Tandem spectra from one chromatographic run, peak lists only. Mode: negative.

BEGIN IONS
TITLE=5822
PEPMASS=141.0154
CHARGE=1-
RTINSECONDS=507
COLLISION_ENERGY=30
88.9770 830
100.2486 884
111.9686 999
END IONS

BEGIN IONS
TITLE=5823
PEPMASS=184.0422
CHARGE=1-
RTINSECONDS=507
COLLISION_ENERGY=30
76.9684 69
94.9789 39
166.0314 102
182.0255 17
184.0421 999
END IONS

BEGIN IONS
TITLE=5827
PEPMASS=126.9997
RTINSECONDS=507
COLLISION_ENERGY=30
76.3550 999
108.3826 979
END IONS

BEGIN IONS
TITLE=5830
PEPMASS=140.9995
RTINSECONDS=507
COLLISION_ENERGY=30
76.7061 999
125.1897 864
END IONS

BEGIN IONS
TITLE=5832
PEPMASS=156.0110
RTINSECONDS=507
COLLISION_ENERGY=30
78.9717 18
79.9796 17
92.0490 455
156.0109 999
END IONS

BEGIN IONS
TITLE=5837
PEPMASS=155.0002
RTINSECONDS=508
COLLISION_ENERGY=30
72.9916 999
73.0279 127
125.9319 121
END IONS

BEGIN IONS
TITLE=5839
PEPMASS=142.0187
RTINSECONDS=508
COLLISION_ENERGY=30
89.8867 912
126.5927 999
138.3753 964
END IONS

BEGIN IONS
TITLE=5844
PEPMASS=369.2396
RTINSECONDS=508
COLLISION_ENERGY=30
70.0298 865
142.8121 726
203.0737 999
255.3022 851
END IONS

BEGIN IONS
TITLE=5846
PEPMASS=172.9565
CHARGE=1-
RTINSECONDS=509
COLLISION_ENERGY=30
76.9683 21
154.9458 999
172.9565 201
END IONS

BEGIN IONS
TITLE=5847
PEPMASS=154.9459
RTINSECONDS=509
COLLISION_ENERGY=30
72.9916 97
88.0654 13
119.0125 13
154.9458 999
END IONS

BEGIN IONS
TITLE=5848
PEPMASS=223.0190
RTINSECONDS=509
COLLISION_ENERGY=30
99.0051 28
141.0154 999
END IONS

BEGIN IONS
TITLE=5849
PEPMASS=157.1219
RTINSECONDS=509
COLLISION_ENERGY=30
75.0072 172
89.0227 35
93.0521 47
98.9373 191
113.0956 47
113.9247 912
157.1219 999
END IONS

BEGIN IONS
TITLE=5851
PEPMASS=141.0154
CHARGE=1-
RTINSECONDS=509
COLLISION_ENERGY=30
70.0770 672
73.0210 999
75.0675 859
78.8775 670
87.1014 667
98.0570 697
102.0043 706
114.0840 898
114.0948 925
115.0568 699
125.9203 709
129.8755 713
129.9858 651
137.8736 783
END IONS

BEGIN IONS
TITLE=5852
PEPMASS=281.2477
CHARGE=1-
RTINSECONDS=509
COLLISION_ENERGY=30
116.9710 19
281.2475 999
END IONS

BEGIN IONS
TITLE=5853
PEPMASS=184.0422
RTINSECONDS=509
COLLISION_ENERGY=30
76.9684 47
88.9049 8
94.9792 40
166.0315 100
182.0253 17
184.0422 999
END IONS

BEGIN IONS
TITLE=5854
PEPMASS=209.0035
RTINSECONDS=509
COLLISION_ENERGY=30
126.9996 999
141.0159 210
166.9838 48
191.0541 42
203.0698 53
END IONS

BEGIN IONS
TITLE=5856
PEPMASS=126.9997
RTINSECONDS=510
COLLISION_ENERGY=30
85.4979 999
END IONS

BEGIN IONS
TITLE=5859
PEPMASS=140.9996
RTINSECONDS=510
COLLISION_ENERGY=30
77.1686 892
84.4989 834
88.5194 931
111.4942 999
119.4793 872
119.9490 988
END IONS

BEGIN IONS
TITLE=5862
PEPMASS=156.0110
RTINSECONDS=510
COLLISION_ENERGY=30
78.9719 17
79.9794 17
92.0490 468
156.0110 999
END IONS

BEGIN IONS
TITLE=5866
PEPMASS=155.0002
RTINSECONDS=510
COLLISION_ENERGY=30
72.9917 999
73.0278 130
94.9785 122
END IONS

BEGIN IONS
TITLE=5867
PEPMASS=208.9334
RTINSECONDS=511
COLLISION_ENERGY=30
84.9892 54
126.9997 999
141.0157 195
166.9828 64
176.8320 44
203.0753 52
END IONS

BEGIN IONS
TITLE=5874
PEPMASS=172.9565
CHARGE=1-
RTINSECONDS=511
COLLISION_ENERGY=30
76.9683 20
154.9458 999
172.9565 202
END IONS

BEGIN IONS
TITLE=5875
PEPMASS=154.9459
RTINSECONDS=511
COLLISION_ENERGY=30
72.9915 114
76.8962 13
94.9788 11
154.9459 999
END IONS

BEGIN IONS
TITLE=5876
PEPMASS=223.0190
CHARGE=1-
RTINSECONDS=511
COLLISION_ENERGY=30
99.0050 50
141.0154 999
141.0513 28
END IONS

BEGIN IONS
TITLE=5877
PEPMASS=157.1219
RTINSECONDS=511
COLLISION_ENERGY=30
75.0071 154
89.0228 40
93.0524 99
98.9373 203
113.0960 35
113.9247 768
139.0484 22
157.1220 999
END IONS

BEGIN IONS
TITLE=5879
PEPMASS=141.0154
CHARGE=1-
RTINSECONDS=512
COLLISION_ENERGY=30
70.2327 999
88.3468 798
END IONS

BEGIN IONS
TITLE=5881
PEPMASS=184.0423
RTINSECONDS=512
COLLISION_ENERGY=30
76.9686 63
94.9788 23
98.8875 10
166.0316 94
182.0264 16
184.0421 999
END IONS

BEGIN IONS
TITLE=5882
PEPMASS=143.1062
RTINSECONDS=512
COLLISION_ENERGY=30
101.7737 940
143.1060 999
END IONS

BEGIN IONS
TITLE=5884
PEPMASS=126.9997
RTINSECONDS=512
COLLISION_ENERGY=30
84.5086 954
87.6351 825
96.7211 886
110.0784 999
END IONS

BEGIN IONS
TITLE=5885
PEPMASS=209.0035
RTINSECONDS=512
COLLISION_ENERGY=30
76.9681 42
84.9891 46
98.0086 37
126.9997 999
141.0159 202
166.9821 64
201.2377 65
END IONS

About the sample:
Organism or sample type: Homo sapiens
Instrument: Thermo Q Exactive Plus Orbitrap
Preparation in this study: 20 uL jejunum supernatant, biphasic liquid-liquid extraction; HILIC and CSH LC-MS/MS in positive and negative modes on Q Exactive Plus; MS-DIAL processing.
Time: time point 9
Material: jejunum lumen supernatant
Method: CSH, negative mode
Sample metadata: factor: Time point 9
Title: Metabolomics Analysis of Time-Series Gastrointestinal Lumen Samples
